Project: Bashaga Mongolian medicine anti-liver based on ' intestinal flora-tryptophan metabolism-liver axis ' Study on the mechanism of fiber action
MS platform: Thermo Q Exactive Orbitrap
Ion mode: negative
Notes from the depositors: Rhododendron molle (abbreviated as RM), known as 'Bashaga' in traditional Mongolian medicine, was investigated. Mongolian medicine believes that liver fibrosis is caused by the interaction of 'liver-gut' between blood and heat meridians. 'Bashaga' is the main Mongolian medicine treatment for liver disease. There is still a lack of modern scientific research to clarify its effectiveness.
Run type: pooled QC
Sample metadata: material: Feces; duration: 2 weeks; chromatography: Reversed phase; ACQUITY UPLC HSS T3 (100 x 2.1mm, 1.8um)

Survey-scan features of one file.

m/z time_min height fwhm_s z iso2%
243.0985 2.53 1.6e5 17 - -
144.0656 2.53 1.6e5 15 - -
330.1673 2.53 1.6e5 15 - -
346.1620 2.53 1.6e5 12 - -
244.0826 2.53 1.5e5 23 - -
335.0917 2.53 1.5e5 14 - -
529.1417 2.53 1.5e5 8 - -
235.0280 2.53 1.4e5 12 - -
217.0174 2.53 1.4e5 15 - -
194.0816 2.53 1.4e5 6 - -
247.0282 2.53 1.3e5 19 - -
249.0075 2.53 1.2e5 17 - -
175.0240 2.53 1.2e5 8 - -
340.1512 2.53 1.2e5 10 - -
130.0499 2.53 1.2e5 12 - -
308.0449 2.53 1.2e5 15 - -
287.1253 2.53 1.2e5 19 - -
258.0621 2.53 1.1e5 17 - -
208.0611 2.53 1.1e5 19 - -
485.1519 2.53 1.1e5 6 - -
263.0234 2.53 1.1e5 10 - -
294.0659 2.53 1.0e5 8 - -
306.1197 2.53 1.0e5 8 - -
127.0389 2.53 1.0e5 10 - -
321.0756 2.53 1.0e5 8 - -
415.1722 2.53 1.0e5 17 - -
290.0345 2.53 9.7e4 17 - -
274.1410 2.53 9.6e4 25 - -
240.0988 2.53 9.6e4 15 - -
233.0665 2.53 9.6e4 10 - -
283.1302 2.53 9.5e4 23 - -
435.0111 2.53 8.9e4 10 - -
276.0550 2.53 7.9e4 31 - -
315.1201 2.53 7.9e4 10 - -
319.0969 2.53 7.7e4 12 - -
243.1350 2.53 7.6e4 14 - -
268.0498 2.53 7.4e4 10 - -
199.0718 2.53 7.4e4 10 - -
301.1407 2.53 7.3e4 27 - -
219.0506 2.53 7.2e4 10 - -
203.0750 2.53 7.1e4 15 - -
160.0243 2.53 7.0e4 25 - -
318.1674 2.53 6.8e4 19 - -
336.0762 2.53 6.3e4 14 - -
276.0731 2.53 5.1e4 14 - -
108.0443 2.56 3.9e5 8 - -
200.0559 2.56 3.8e5 17 - -
276.0180 2.56 2.8e5 12 - -
264.9685 2.56 2.7e5 12 - -
277.0865 2.56 2.4e5 10 - -
161.0447 2.56 2.3e5 12 - -
248.0234 2.56 2.3e5 10 - -
174.0764 2.56 2.3e5 12 - -
261.0439 2.56 2.2e5 8 - -
215.1033 2.56 2.2e5 12 - -
281.9713 2.56 2.1e5 10 - -
291.0547 2.56 2.1e5 8 - -
214.0717 2.56 2.0e5 15 - -
492.1840 2.56 1.9e5 6 - -
120.0443 2.56 1.9e5 12 - -
250.0392 2.56 1.9e5 15 - -
205.0713 2.56 1.8e5 14 - -
291.9958 2.56 1.7e5 17 - -
316.1515 2.56 1.7e5 19 - -
230.1144 2.56 1.5e5 8 - -
237.0439 2.56 1.4e5 21 - -
285.1094 2.56 1.3e5 23 - -
239.0594 2.56 1.3e5 12 - -
265.0390 2.56 1.2e5 21 - -
249.0979 2.56 1.1e5 13 - -
262.0936 2.56 1.1e5 15 - -
363.1414 2.56 1.1e5 10 - -
277.0389 2.56 1.1e5 21 - -
136.0394 2.56 1.1e5 10 - -
292.0500 2.56 1.0e5 17 - -
256.0828 2.56 1.0e5 29 - -
237.0880 2.56 1.0e5 10 - -
122.0236 2.56 9.5e4 12 - -
234.0440 2.56 9.2e4 17 - -
205.0171 2.56 9.1e4 8 - -
237.0989 2.56 8.6e4 8 - -
245.0667 2.56 8.4e4 15 - -
373.1726 2.56 8.3e4 21 - -
231.0509 2.56 8.1e4 17 - -
210.0768 2.56 8.1e4 12 - -
101.0231 2.56 7.7e4 8 - -
248.1139 2.56 7.7e4 13 - -
326.1359 2.56 7.5e4 10 - -
327.1200 2.56 7.5e4 17 - -
260.0235 2.56 7.5e4 21 - -
289.1044 2.56 7.3e4 14 - -
274.0397 2.56 7.0e4 23 - -
333.0763 2.56 7.0e4 23 - -
334.0605 2.56 6.6e4 13 - -
344.1465 2.56 6.1e4 10 - -
286.1411 2.56 5.9e4 10 - -
115.0389 2.56 5.3e4 15 - -
214.0176 2.59 5.2e5 8 - -
186.0765 2.59 4.5e5 13 - -
255.0987 2.59 4.0e5 10 - -
